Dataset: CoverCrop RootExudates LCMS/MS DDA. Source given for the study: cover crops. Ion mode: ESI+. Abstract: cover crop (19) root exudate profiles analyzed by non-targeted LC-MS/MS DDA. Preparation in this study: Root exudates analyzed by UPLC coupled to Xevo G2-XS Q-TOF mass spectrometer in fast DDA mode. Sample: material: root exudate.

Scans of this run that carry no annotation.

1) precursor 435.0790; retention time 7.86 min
125.088 = 27 / 130.057 = 24 / 149.026 = 67 / 161.061 = 37 / 172.062 = 26 / 189.054 = 42 / 207.072 = 83 / 229.053 = 48 / 247.089 = 32 / 247.106 = 62 / 248.109 = 29 / 249.115 = 35 / 271.145 = 23 / 287.067 = 22 / 287.089 = 100 / 287.102 = 31 / 304.204 = 24 / 333.130 = 25 / 349.228 = 29 / 351.013 = 33 / 417.270 = 34 / 418.274 = 22

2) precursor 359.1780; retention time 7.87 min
111.008 = 35 / 129.018 = 100 / 130.024 = 3 / 139.003 = 20 / 157.013 = 3 / 165.055 = 3 / 183.065 = 6 / 185.079 = 11 / 185.088 = 11

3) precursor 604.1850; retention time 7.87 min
149.026 = 12 / 157.054 = 6 / 207.063 = 41 / 207.074 = 16 / 208.069 = 6 / 215.093 = 6 / 265.111 = 5 / 277.082 = 6 / 297.045 = 7 / 335.124 = 5 / 355.077 = 7 / 355.093 = 12 / 363.103 = 5 / 397.280 = 4 / 413.124 = 100 / 413.150 = 9 / 414.132 = 22 / 414.151 = 6 / 541.166 = 6 / 569.156 = 14 / 570.178 = 5 / 576.300 = 5

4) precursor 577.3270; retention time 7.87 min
157.108 = 30 / 171.112 = 18 / 184.083 = 14 / 191.129 = 21 / 202.186 = 12 / 215.137 = 22 / 274.150 = 17 / 280.136 = 12 / 335.173 = 15 / 353.183 = 24 / 391.117 = 17 / 436.202 = 13 / 436.222 = 13 / 461.218 = 17 / 496.228 = 12 / 496.728 = 13 / 498.298 = 15 / 504.305 = 13 / 504.925 = 32 / 505.325 = 16 / 505.362 = 17 / 577.325 = 100

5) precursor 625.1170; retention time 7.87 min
131.069 = 46 / 184.080 = 100 / 195.147 = 86 / 203.113 = 55 / 215.091 = 98 / 222.143 = 43 / 229.053 = 52 / 234.110 = 50 / 239.093 = 46 / 252.980 = 43 / 291.185 = 45 / 293.184 = 70 / 318.143 = 46 / 353.161 = 59 / 455.303 = 50 / 469.037 = 48 / 525.248 = 46 / 526.248 = 45 / 575.826 = 55 / 606.901 = 59 / 607.147 = 59 / 608.293 = 57

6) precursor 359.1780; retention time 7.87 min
111.007 = 31 / 129.018 = 100 / 139.003 = 22 / 139.012 = 3 / 183.067 = 5 / 185.082 = 10

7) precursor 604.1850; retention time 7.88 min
149.024 = 12 / 157.049 = 15 / 207.066 = 74 / 208.068 = 7 / 215.092 = 14 / 247.089 = 4 / 262.147 = 4 / 265.107 = 7 / 277.066 = 6 / 297.046 = 5 / 321.120 = 3 / 335.108 = 6 / 355.078 = 12 / 355.096 = 7 / 356.084 = 6 / 381.143 = 4 / 413.126 = 100 / 414.126 = 19 / 421.139 = 5 / 486.270 = 5 / 541.186 = 4 / 569.161 = 3

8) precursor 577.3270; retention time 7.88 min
151.107 = 56 / 207.106 = 36 / 218.135 = 81 / 221.176 = 39 / 228.168 = 39 / 265.108 = 73 / 270.269 = 65 / 361.223 = 42 / 392.285 = 36 / 396.780 = 36 / 399.199 = 35 / 460.318 = 40 / 475.305 = 47 / 478.284 = 39 / 479.181 = 36 / 496.248 = 36 / 505.276 = 48 / 505.330 = 99 / 515.294 = 35 / 519.193 = 100 / 559.340 = 77 / 561.287 = 64

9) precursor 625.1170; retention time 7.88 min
123.119 = 56 / 133.062 = 56 / 149.056 = 52 / 213.122 = 72 / 245.020 = 54 / 292.170 = 100 / 305.105 = 89 / 319.135 = 61 / 341.020 = 80 / 342.210 = 76 / 361.024 = 72 / 361.326 = 85 / 371.173 = 69 / 391.107 = 83 / 392.248 = 57 / 415.281 = 67 / 433.255 = 85 / 526.308 = 63 / 582.303 = 61 / 586.912 = 57 / 608.256 = 61 / 608.305 = 80

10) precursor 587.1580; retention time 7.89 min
119.088 = 4 / 149.023 = 22 / 149.032 = 8 / 157.048 = 5 / 189.056 = 8 / 190.060 = 7 / 207.067 = 100 / 208.068 = 4 / 215.091 = 12 / 265.115 = 20 / 277.068 = 6 / 314.215 = 5 / 355.074 = 19 / 355.089 = 20 / 413.125 = 68 / 414.127 = 13 / 428.191 = 7 / 505.300 = 5 / 545.776 = 6 / 566.260 = 9 / 569.162 = 11 / 572.688 = 5

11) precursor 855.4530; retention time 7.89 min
266.117 = 2 / 454.247 = 3 / 469.093 = 8 / 479.340 = 3 / 587.724 = 3 / 603.326 = 2 / 610.940 = 3 / 617.127 = 3 / 696.050 = 3 / 755.698 = 2 / 779.299 = 2 / 796.313 = 3 / 808.291 = 3 / 812.891 = 2 / 815.433 = 3 / 822.450 = 3 / 823.841 = 2 / 837.453 = 2 / 838.336 = 3 / 839.383 = 2 / 848.423 = 4 / 855.452 = 100

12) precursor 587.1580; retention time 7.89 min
149.021 = 22 / 157.049 = 11 / 157.056 = 4 / 189.057 = 6 / 207.067 = 100 / 208.070 = 11 / 215.085 = 6 / 215.095 = 18 / 277.074 = 7 / 355.082 = 24 / 355.096 = 8 / 356.097 = 4 / 413.125 = 51 / 414.137 = 16 / 421.154 = 4 / 453.159 = 3

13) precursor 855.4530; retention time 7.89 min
371.207 = 4 / 412.134 = 4 / 466.221 = 7 / 484.244 = 4 / 515.287 = 4 / 523.199 = 8 / 528.192 = 5 / 578.128 = 4 / 635.011 = 4 / 641.640 = 4 / 697.633 = 7 / 740.474 = 5 / 744.932 = 5 / 751.947 = 4 / 755.750 = 5 / 763.532 = 4 / 778.939 = 4 / 814.469 = 6 / 828.814 = 5 / 844.377 = 4 / 846.996 = 6 / 855.446 = 100

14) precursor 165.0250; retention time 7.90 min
75.024 = 4 / 77.042 = 5 / 81.039 = 5 / 92.027 = 7 / 105.073 = 7 / 107.012 = 100 / 107.063 = 3 / 108.019 = 12 / 120.029 = 4 / 122.037 = 35 / 122.044 = 8 / 150.030 = 11 / 150.036 = 5 / 151.034 = 6

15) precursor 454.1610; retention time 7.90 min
120.044 = 8 / 149.024 = 56 / 166.120 = 8 / 166.127 = 20 / 184.179 = 11 / 188.076 = 35 / 207.061 = 26 / 223.026 = 8 / 230.119 = 100 / 230.132 = 15 / 231.122 = 13 / 267.213 = 8 / 283.251 = 9 / 286.121 = 9 / 288.164 = 38 / 289.160 = 12 / 336.083 = 59 / 336.099 = 52 / 337.090 = 30 / 353.320 = 11 / 354.338 = 10 / 413.185 = 8

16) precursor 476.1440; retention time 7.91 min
123.082 = 26 / 149.026 = 42 / 150.028 = 55 / 189.055 = 27 / 207.063 = 31 / 207.075 = 29 / 208.065 = 28 / 209.084 = 41 / 213.161 = 46 / 229.050 = 100 / 233.114 = 31 / 249.075 = 51 / 252.073 = 30 / 267.157 = 29 / 298.043 = 34 / 389.276 = 44 / 392.229 = 36 / 409.169 = 34 / 435.106 = 31 / 436.208 = 47 / 448.133 = 44 / 459.260 = 33

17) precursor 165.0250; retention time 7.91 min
52.998 = 5 / 83.011 = 7 / 83.063 = 9 / 99.019 = 6 / 104.062 = 11 / 107.012 = 100 / 107.018 = 39 / 107.025 = 17 / 108.016 = 8 / 108.080 = 5 / 120.080 = 5 / 122.033 = 49 / 122.040 = 35 / 123.047 = 17 / 124.080 = 6 / 124.096 = 14 / 138.087 = 7 / 139.055 = 11 / 148.079 = 14 / 150.026 = 11 / 150.034 = 13 / 163.053 = 5

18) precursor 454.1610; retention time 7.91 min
111.065 = 17 / 130.031 = 19 / 133.028 = 9 / 149.025 = 68 / 150.025 = 8 / 188.074 = 20 / 207.064 = 28 / 207.074 = 17 / 227.147 = 10 / 230.116 = 78 / 231.125 = 17 / 235.185 = 10 / 251.184 = 8 / 255.116 = 10 / 265.232 = 11 / 283.245 = 8 / 288.174 = 11 / 329.231 = 8 / 336.093 = 100 / 337.100 = 14 / 353.320 = 8 / 370.355 = 17

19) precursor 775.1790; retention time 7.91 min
177.127 = 1 / 181.098 = 1 / 207.062 = 2 / 229.058 = 1 / 384.200 = 3 / 399.196 = 2 / 409.694 = 2 / 415.711 = 1 / 439.120 = 1 / 470.853 = 1 / 514.310 = 2 / 563.195 = 2 / 582.128 = 1 / 587.129 = 1 / 642.043 = 2 / 666.900 = 2 / 720.784 = 1 / 736.069 = 2 / 739.265 = 1 / 757.326 = 2 / 770.049 = 4 / 775.186 = 100

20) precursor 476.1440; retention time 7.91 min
149.015 = 40 / 149.027 = 100 / 149.067 = 50 / 207.071 = 75 / 208.081 = 47 / 215.056 = 97 / 217.131 = 40 / 231.117 = 33 / 233.063 = 35 / 247.112 = 43 / 251.073 = 63 / 252.070 = 36 / 297.000 = 46 / 344.025 = 35 / 389.290 = 44 / 395.145 = 38 / 407.234 = 68 / 414.332 = 41 / 435.086 = 39 / 435.100 = 37 / 436.123 = 37 / 436.172 = 53

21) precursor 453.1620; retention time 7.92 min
86.091 = 7 / 114.100 = 9 / 122.109 = 9 / 130.031 = 10 / 149.026 = 70 / 161.041 = 8 / 173.056 = 11 / 177.123 = 10 / 188.067 = 16 / 188.084 = 12 / 207.066 = 97 / 230.118 = 49 / 230.130 = 19 / 235.044 = 9 / 237.187 = 10 / 263.022 = 10 / 288.153 = 19 / 288.169 = 29 / 336.089 = 100 / 401.233 = 12 / 407.232 = 7 / 413.207 = 9

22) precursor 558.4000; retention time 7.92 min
59.048 = 23 / 115.074 = 22 / 117.092 = 100 / 126.979 = 14 / 127.047 = 13 / 171.108 = 12 / 175.128 = 21 / 175.139 = 30 / 177.116 = 13 / 207.074 = 11 / 233.172 = 18 / 261.251 = 11 / 285.175 = 11 / 291.220 = 11 / 305.103 = 13 / 305.166 = 12 / 359.182 = 14 / 456.835 = 17 / 460.365 = 19 / 470.724 = 10 / 514.355 = 15 / 523.240 = 13

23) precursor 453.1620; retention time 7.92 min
89.968 = 6 / 121.025 = 14 / 130.031 = 11 / 133.098 = 9 / 149.024 = 87 / 149.036 = 13 / 188.063 = 6 / 188.073 = 10 / 207.068 = 42 / 221.131 = 6 / 230.109 = 23 / 230.118 = 65 / 281.098 = 6 / 282.133 = 8 / 288.158 = 19 / 289.121 = 15 / 292.228 = 7 / 297.045 = 7 / 303.127 = 10 / 336.088 = 100 / 355.273 = 8 / 372.204 = 7

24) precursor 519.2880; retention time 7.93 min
114.100 = 35 / 115.043 = 26 / 162.134 = 38 / 177.135 = 29 / 191.083 = 100 / 207.065 = 86 / 215.185 = 25 / 254.160 = 28 / 273.121 = 27 / 275.112 = 26 / 291.141 = 22 / 291.166 = 34 / 307.144 = 33 / 338.302 = 23 / 376.313 = 23 / 379.104 = 85 / 384.659 = 48 / 439.104 = 31 / 458.288 = 29 / 473.238 = 68 / 501.418 = 28 / 503.218 = 24

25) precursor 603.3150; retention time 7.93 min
125.098 = 8 / 153.093 = 5 / 171.103 = 34 / 207.065 = 13 / 227.128 = 86 / 228.139 = 4 / 245.144 = 5 / 379.212 = 12 / 397.224 = 100 / 398.222 = 11 / 413.113 = 4 / 413.130 = 9 / 415.233 = 99 / 416.231 = 11 / 416.256 = 6 / 549.293 = 5 / 549.315 = 13 / 550.317 = 6 / 567.320 = 17 / 568.324 = 5 / 585.329 = 18 / 586.330 = 6

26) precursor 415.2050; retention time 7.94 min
79.054 = 6 / 83.082 = 5 / 83.088 = 7 / 84.091 = 3 / 97.101 = 49 / 97.108 = 22 / 98.105 = 4 / 107.086 = 18 / 119.080 = 5 / 125.098 = 100 / 135.077 = 7 / 135.085 = 5 / 171.100 = 34 / 172.106 = 4 / 219.069 = 3 / 227.133 = 11 / 273.258 = 4 / 327.160 = 3 / 334.851 = 3 / 339.767 = 4

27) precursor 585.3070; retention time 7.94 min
97.104 = 8 / 125.096 = 33 / 125.106 = 5 / 126.101 = 6 / 153.091 = 23 / 171.103 = 100 / 172.105 = 4 / 227.128 = 58 / 228.130 = 4 / 245.139 = 28 / 305.179 = 10 / 306.192 = 4 / 379.199 = 4 / 379.219 = 18 / 380.218 = 6 / 397.223 = 79 / 398.228 = 14 / 415.233 = 8 / 415.245 = 4 / 549.303 = 5 / 567.308 = 7 / 568.330 = 5

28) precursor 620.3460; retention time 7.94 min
171.104 = 14 / 227.128 = 58 / 245.138 = 7 / 379.208 = 6 / 397.222 = 84 / 398.225 = 15 / 415.233 = 100 / 416.231 = 15 / 416.253 = 12 / 549.298 = 6 / 549.317 = 10 / 550.322 = 3 / 567.315 = 34 / 568.319 = 9 / 585.326 = 22 / 586.334 = 7 / 620.345 = 5

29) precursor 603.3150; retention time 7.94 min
125.097 = 10 / 171.102 = 39 / 207.066 = 7 / 227.129 = 98 / 228.131 = 5 / 245.136 = 5 / 379.209 = 11 / 379.230 = 4 / 397.222 = 100 / 398.228 = 12 / 413.116 = 5 / 413.130 = 7 / 415.233 = 83 / 416.238 = 17 / 549.308 = 14 / 550.307 = 4 / 567.320 = 29 / 568.324 = 4 / 585.327 = 20

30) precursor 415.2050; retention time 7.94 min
79.060 = 7 / 83.088 = 25 / 93.068 = 9 / 97.102 = 53 / 97.110 = 10 / 98.110 = 12 / 107.087 = 21 / 125.093 = 48 / 125.098 = 100 / 126.105 = 6 / 135.079 = 15 / 135.087 = 5 / 150.032 = 8 / 153.086 = 6 / 171.100 = 55 / 171.110 = 17 / 172.108 = 5 / 213.078 = 7 / 227.133 = 21 / 244.144 = 5 / 245.134 = 5 / 308.218 = 6

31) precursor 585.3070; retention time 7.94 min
97.105 = 6 / 107.087 = 4 / 125.096 = 49 / 135.079 = 4 / 153.090 = 9 / 171.102 = 100 / 227.128 = 76 / 245.135 = 21 / 245.147 = 18 / 305.179 = 8 / 323.180 = 5 / 379.216 = 17 / 397.222 = 85 / 398.221 = 15 / 398.237 = 10 / 415.234 = 12 / 416.231 = 4 / 544.154 = 4 / 549.302 = 8 / 549.321 = 13 / 550.312 = 12 / 567.318 = 7

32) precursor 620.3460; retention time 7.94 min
125.095 = 4 / 171.102 = 15 / 227.129 = 71 / 228.132 = 6 / 379.207 = 7 / 397.223 = 86 / 398.223 = 16 / 415.232 = 100 / 416.237 = 23 / 549.310 = 11 / 550.305 = 6 / 567.316 = 28 / 568.318 = 7 / 585.330 = 20 / 586.331 = 12

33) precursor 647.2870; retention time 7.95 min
169.056 = 56 / 204.138 = 67 / 227.118 = 62 / 250.285 = 74 / 265.098 = 88 / 304.128 = 54 / 385.840 = 57 / 397.222 = 74 / 413.139 = 65 / 415.325 = 76 / 442.257 = 96 / 459.183 = 52 / 459.205 = 100 / 462.096 = 56 / 495.205 = 69 / 499.180 = 72 / 518.318 = 57 / 559.174 = 91 / 612.330 = 74 / 613.348 = 78 / 613.828 = 94 / 631.235 = 54

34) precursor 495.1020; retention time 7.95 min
107.089 = 13 / 149.026 = 16 / 149.120 = 17 / 166.086 = 12 / 171.004 = 20 / 184.140 = 11 / 207.066 = 30 / 207.076 = 29 / 229.035 = 17 / 229.051 = 82 / 259.218 = 20 / 289.072 = 17 / 307.122 = 13 / 317.187 = 12 / 354.325 = 11 / 395.072 = 100 / 396.079 = 31 / 398.241 = 16 / 413.193 = 15 / 437.288 = 24 / 487.796 = 20 / 495.096 = 19

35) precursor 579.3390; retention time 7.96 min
115.091 = 5 / 149.024 = 46 / 150.025 = 5 / 207.066 = 100 / 208.071 = 20 / 297.052 = 6 / 298.047 = 6 / 307.071 = 6 / 335.203 = 6 / 367.113 = 9 / 379.204 = 5 / 391.210 = 8 / 413.124 = 26 / 414.143 = 6 / 480.216 = 5 / 480.277 = 8 / 481.293 = 9 / 519.341 = 19 / 551.311 = 7 / 561.139 = 13 / 561.336 = 11 / 570.817 = 6

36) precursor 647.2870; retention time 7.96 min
83.092 = 6 / 118.083 = 4 / 175.101 = 4 / 224.131 = 4 / 228.132 = 4 / 291.071 = 4 / 305.202 = 5 / 330.132 = 4 / 395.079 = 3 / 411.039 = 3 / 423.228 = 3 / 435.266 = 3 / 445.259 = 5 / 452.200 = 4 / 456.230 = 5 / 459.199 = 7 / 548.335 = 5 / 583.343 = 4 / 601.120 = 8 / 602.134 = 4 / 631.328 = 5 / 647.295 = 100

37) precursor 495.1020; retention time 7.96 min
101.061 = 21 / 126.066 = 18 / 149.030 = 26 / 207.061 = 37 / 207.071 = 33 / 207.078 = 14 / 229.046 = 100 / 229.061 = 17 / 255.116 = 25 / 259.213 = 15 / 287.118 = 26 / 368.237 = 22 / 372.126 = 14 / 395.062 = 34 / 395.083 = 90 / 396.080 = 22 / 404.131 = 21 / 411.198 = 19 / 433.336 = 15 / 435.209 = 16 / 454.284 = 14 / 472.842 = 17

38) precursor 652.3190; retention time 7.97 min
198.154 = 3 / 242.099 = 3 / 289.131 = 3 / 291.211 = 3 / 362.172 = 3 / 383.258 = 3 / 425.404 = 3 / 464.229 = 7 / 496.099 = 3 / 513.190 = 3 / 514.708 = 5 / 549.863 = 4 / 551.823 = 4 / 555.354 = 4 / 581.330 = 4 / 600.493 = 3 / 606.323 = 10 / 607.233 = 4 / 610.970 = 3 / 644.306 = 3 / 648.198 = 4 / 652.327 = 100

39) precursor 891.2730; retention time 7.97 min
323.234 = 1 / 393.220 = 1 / 414.135 = 2 / 502.251 = 1 / 509.090 = 2 / 511.136 = 1 / 546.716 = 1 / 550.216 = 1 / 554.273 = 1 / 636.034 = 1 / 656.227 = 2 / 667.189 = 3 / 709.727 = 1 / 721.287 = 1 / 749.798 = 2 / 774.157 = 1 / 777.351 = 1 / 820.147 = 2 / 845.297 = 1 / 874.434 = 1 / 875.448 = 1 / 891.270 = 100

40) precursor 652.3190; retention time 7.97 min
117.091 = 16 / 133.088 = 24 / 184.141 = 42 / 248.115 = 22 / 305.140 = 22 / 360.174 = 15 / 378.117 = 16 / 387.210 = 27 / 390.797 = 17 / 406.755 = 100 / 437.223 = 36 / 465.241 = 37 / 477.288 = 22 / 479.249 = 17 / 512.549 = 15 / 545.249 = 26 / 557.241 = 17 / 597.299 = 21 / 605.265 = 16 / 606.331 = 25 / 611.381 = 28 / 643.413 = 19

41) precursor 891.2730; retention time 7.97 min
149.031 = 3 / 395.146 = 2 / 430.181 = 3 / 508.978 = 2 / 509.338 = 2 / 543.407 = 2 / 566.297 = 2 / 589.248 = 2 / 635.093 = 2 / 689.356 = 2 / 692.206 = 2 / 744.266 = 5 / 762.008 = 2 / 776.197 = 2 / 777.228 = 2 / 804.318 = 3 / 817.836 = 2 / 819.955 = 2 / 851.016 = 3 / 870.069 = 2 / 874.508 = 2 / 891.266 = 100

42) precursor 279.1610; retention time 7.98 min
173.052 = 3 / 201.045 = 100 / 202.052 = 13

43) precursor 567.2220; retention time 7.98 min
123.126 = 79 / 134.099 = 40 / 149.025 = 61 / 166.088 = 60 / 210.152 = 42 / 264.213 = 44 / 265.162 = 37 / 329.234 = 75 / 339.266 = 40 / 357.142 = 39 / 361.658 = 42 / 375.926 = 74 / 380.190 = 40 / 383.323 = 87 / 435.252 = 100 / 476.303 = 49 / 492.182 = 53 / 511.170 = 50 / 521.207 = 49 / 538.292 = 39 / 549.227 = 54 / 551.290 = 40

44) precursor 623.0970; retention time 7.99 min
91.057 = 5 / 149.022 = 36 / 171.007 = 4 / 207.067 = 100 / 208.065 = 7 / 208.087 = 7 / 211.103 = 4 / 229.035 = 7 / 229.046 = 24 / 251.037 = 6 / 265.108 = 6 / 297.041 = 6 / 395.092 = 5 / 417.059 = 10 / 422.241 = 4 / 435.124 = 5 / 452.191 = 4 / 457.073 = 6 / 463.232 = 7 / 551.348 = 4 / 593.792 = 7 / 605.339 = 7

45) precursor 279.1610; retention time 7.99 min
173.055 = 5 / 201.046 = 100 / 202.051 = 14

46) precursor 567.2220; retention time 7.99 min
197.110 = 48 / 208.103 = 43 / 227.105 = 54 / 261.128 = 43 / 265.124 = 64 / 266.122 = 80 / 281.296 = 100 / 293.216 = 49 / 309.173 = 46 / 345.190 = 66 / 353.230 = 67 / 359.132 = 75 / 376.933 = 52 / 391.835 = 48 / 395.165 = 46 / 403.214 = 49 / 414.235 = 69 / 422.116 = 44 / 428.172 = 75 / 457.119 = 48 / 468.270 = 44 / 486.259 = 88

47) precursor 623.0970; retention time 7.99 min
125.068 = 8 / 149.025 = 35 / 171.009 = 6 / 177.107 = 7 / 189.092 = 6 / 207.066 = 100 / 229.040 = 10 / 229.048 = 21 / 229.060 = 12 / 233.162 = 6 / 275.145 = 6 / 308.125 = 6 / 399.103 = 14 / 403.304 = 7 / 413.184 = 6 / 417.061 = 11 / 421.198 = 7 / 457.087 = 12 / 475.284 = 9 / 541.130 = 6 / 550.872 = 6 / 605.320 = 8

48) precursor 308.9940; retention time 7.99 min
81.071 = 63 / 83.071 = 56 / 109.105 = 95 / 121.060 = 56 / 129.072 = 61 / 137.053 = 63 / 140.142 = 88 / 147.082 = 61 / 155.090 = 85 / 185.082 = 100 / 192.071 = 59 / 205.126 = 59 / 207.125 = 99 / 207.134 = 61 / 208.132 = 59 / 219.110 = 73 / 221.119 = 68 / 226.098 = 68 / 228.098 = 61 / 244.184 = 66 / 269.166 = 59 / 280.117 = 59

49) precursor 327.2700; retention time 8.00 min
58.066 = 25 / 119.085 = 10 / 120.099 = 6 / 121.101 = 9 / 142.076 = 9 / 142.083 = 9 / 147.117 = 35 / 157.098 = 19 / 157.109 = 6 / 175.079 = 10 / 175.111 = 76 / 175.124 = 12 / 176.112 = 9 / 177.097 = 7 / 177.129 = 15 / 203.107 = 100 / 203.116 = 40 / 204.111 = 21 / 205.120 = 8 / 231.099 = 6 / 285.143 = 5 / 310.246 = 8

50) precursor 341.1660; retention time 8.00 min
68.999 = 6 / 111.005 = 10 / 111.010 = 12 / 111.017 = 6 / 119.086 = 4 / 135.050 = 4 / 139.002 = 100 / 139.010 = 21 / 140.004 = 6 / 157.010 = 7 / 159.086 = 4 / 160.011 = 5 / 214.030 = 3 / 242.072 = 6 / 259.218 = 3 / 296.303 = 3 / 301.079 = 5 / 337.018 = 7 / 337.041 = 8 / 338.022 = 5

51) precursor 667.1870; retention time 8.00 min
109.105 = 13 / 171.111 = 16 / 207.064 = 15 / 229.045 = 15 / 247.106 = 31 / 265.107 = 50 / 265.121 = 22 / 266.108 = 27 / 279.154 = 17 / 319.006 = 17 / 355.079 = 18 / 381.186 = 16 / 390.194 = 17 / 398.303 = 17 / 453.117 = 27 / 471.168 = 100 / 484.384 = 13 / 517.228 = 15 / 549.375 = 14 / 568.285 = 15 / 616.168 = 14 / 638.392 = 14

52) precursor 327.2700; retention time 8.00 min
58.065 = 12 / 72.081 = 11 / 109.103 = 9 / 121.100 = 9 / 133.103 = 11 / 142.079 = 9 / 147.120 = 47 / 148.123 = 8 / 157.098 = 11 / 161.096 = 8 / 175.111 = 71 / 176.117 = 11 / 177.121 = 8 / 177.132 = 10 / 179.111 = 7 / 185.096 = 7 / 189.098 = 8 / 203.107 = 100 / 204.111 = 21 / 204.982 = 15 / 217.124 = 13 / 231.105 = 10

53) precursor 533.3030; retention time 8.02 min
124.077 = 49 / 129.024 = 34 / 146.114 = 38 / 149.028 = 39 / 261.148 = 41 / 265.106 = 53 / 265.145 = 79 / 274.162 = 30 / 293.144 = 46 / 300.126 = 42 / 309.127 = 100 / 321.187 = 31 / 330.166 = 49 / 359.024 = 38 / 397.696 = 30 / 409.173 = 34 / 416.151 = 40 / 427.809 = 34 / 435.961 = 69 / 473.291 = 50 / 509.003 = 35 / 525.253 = 40

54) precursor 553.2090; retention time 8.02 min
123.055 = 56 / 133.102 = 74 / 140.074 = 73 / 145.062 = 69 / 149.102 = 39 / 200.099 = 45 / 208.215 = 59 / 229.043 = 44 / 257.205 = 56 / 261.091 = 100 / 261.205 = 49 / 366.186 = 53 / 406.210 = 42 / 417.835 = 39 / 462.232 = 58 / 490.334 = 48 / 494.333 = 44 / 495.294 = 62 / 497.228 = 46 / 513.262 = 46 / 535.310 = 44 / 536.336 = 45

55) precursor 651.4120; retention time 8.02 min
120.086 = 44 / 133.089 = 46 / 154.076 = 46 / 209.127 = 42 / 211.209 = 38 / 261.117 = 68 / 265.107 = 100 / 294.149 = 49 / 377.176 = 61 / 411.206 = 51 / 435.248 = 52 / 437.264 = 49 / 468.249 = 44 / 478.693 = 41 / 532.241 = 42 / 535.405 = 42 / 537.222 = 55 / 561.348 = 48 / 572.260 = 41 / 606.397 = 39 / 608.440 = 48 / 634.217 = 55

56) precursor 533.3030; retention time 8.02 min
158.163 = 60 / 200.151 = 51 / 203.143 = 44 / 205.131 = 73 / 213.167 = 48 / 241.094 = 70 / 255.164 = 68 / 258.136 = 48 / 265.109 = 100 / 265.138 = 49 / 297.155 = 44 / 300.170 = 46 / 329.171 = 43 / 337.234 = 48 / 345.164 = 78 / 445.210 = 48 / 447.229 = 48 / 487.275 = 48 / 492.184 = 79 / 497.308 = 68 / 498.197 = 49 / 502.324 = 48

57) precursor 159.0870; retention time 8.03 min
91.054 = 11 / 91.065 = 4 / 92.060 = 4 / 103.056 = 6 / 105.070 = 32 / 115.052 = 32 / 116.056 = 5 / 117.058 = 6 / 119.089 = 11 / 120.089 = 4 / 127.052 = 13 / 128.059 = 22 / 128.073 = 5 / 129.066 = 42 / 129.076 = 100 / 131.084 = 5 / 131.094 = 4 / 141.077 = 7 / 143.085 = 5 / 144.075 = 4 / 144.092 = 14 / 145.051 = 4

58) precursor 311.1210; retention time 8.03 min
91.061 = 16 / 109.101 = 9 / 109.109 = 7 / 119.085 = 7 / 121.065 = 14 / 121.102 = 33 / 131.083 = 12 / 135.081 = 40 / 135.120 = 10 / 144.061 = 7 / 144.092 = 9 / 145.104 = 10 / 149.091 = 16 / 149.101 = 13 / 149.132 = 14 / 159.115 = 32 / 163.074 = 9 / 177.127 = 100 / 177.137 = 21 / 178.131 = 10 / 187.113 = 15 / 205.124 = 69

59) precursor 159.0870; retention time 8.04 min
68.012 = 8 / 77.040 = 5 / 91.055 = 9 / 92.058 = 9 / 105.069 = 6 / 106.076 = 5 / 115.053 = 23 / 116.055 = 7 / 116.063 = 15 / 119.082 = 13 / 119.094 = 11 / 128.061 = 12 / 128.068 = 13 / 129.070 = 100 / 130.077 = 29 / 131.090 = 21 / 132.096 = 8 / 142.077 = 8 / 142.083 = 7 / 144.090 = 15 / 145.073 = 7 / 159.083 = 6

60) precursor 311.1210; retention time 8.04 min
103.055 = 7 / 107.060 = 5 / 111.082 = 9 / 113.060 = 8 / 113.065 = 5 / 115.058 = 5 / 121.102 = 15 / 122.106 = 8 / 133.096 = 6 / 135.078 = 15 / 135.116 = 7 / 137.101 = 6 / 141.010 = 5 / 149.097 = 14 / 149.133 = 24 / 159.116 = 40 / 160.133 = 5 / 163.116 = 7 / 177.126 = 100 / 178.133 = 8 / 205.124 = 74 / 237.164 = 5

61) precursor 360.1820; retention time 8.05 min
79.063 = 9 / 101.062 = 9 / 111.012 = 65 / 112.010 = 10 / 129.019 = 100 / 130.027 = 31 / 133.098 = 6 / 138.069 = 9 / 139.003 = 82 / 140.011 = 33 / 141.070 = 6 / 145.067 = 9 / 157.012 = 14 / 158.010 = 8 / 175.031 = 15 / 211.159 = 9 / 214.129 = 8 / 249.092 = 11 / 253.215 = 7 / 301.143 = 8 / 301.184 = 8 / 320.184 = 9

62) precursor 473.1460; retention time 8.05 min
105.034 = 4 / 171.996 = 6 / 206.046 = 85 / 206.063 = 23 / 207.051 = 10 / 225.090 = 11 / 268.264 = 100 / 269.272 = 10 / 293.119 = 4 / 299.058 = 7 / 313.148 = 4 / 335.291 = 10 / 335.310 = 26 / 345.189 = 11 / 350.005 = 8 / 397.311 = 4 / 413.149 = 6 / 413.164 = 6 / 415.779 = 5 / 429.236 = 4 / 440.248 = 4 / 455.301 = 5

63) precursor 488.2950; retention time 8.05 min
100.113 = 100 / 121.095 = 27 / 133.100 = 30 / 177.133 = 22 / 204.052 = 41 / 233.083 = 30 / 265.113 = 26 / 265.163 = 23 / 268.267 = 31 / 273.148 = 30 / 286.145 = 24 / 310.232 = 27 / 315.135 = 28 / 347.153 = 22 / 356.084 = 59 / 388.168 = 36 / 389.180 = 33 / 397.235 = 29 / 407.150 = 23 / 422.202 = 25 / 425.246 = 30 / 447.184 = 22
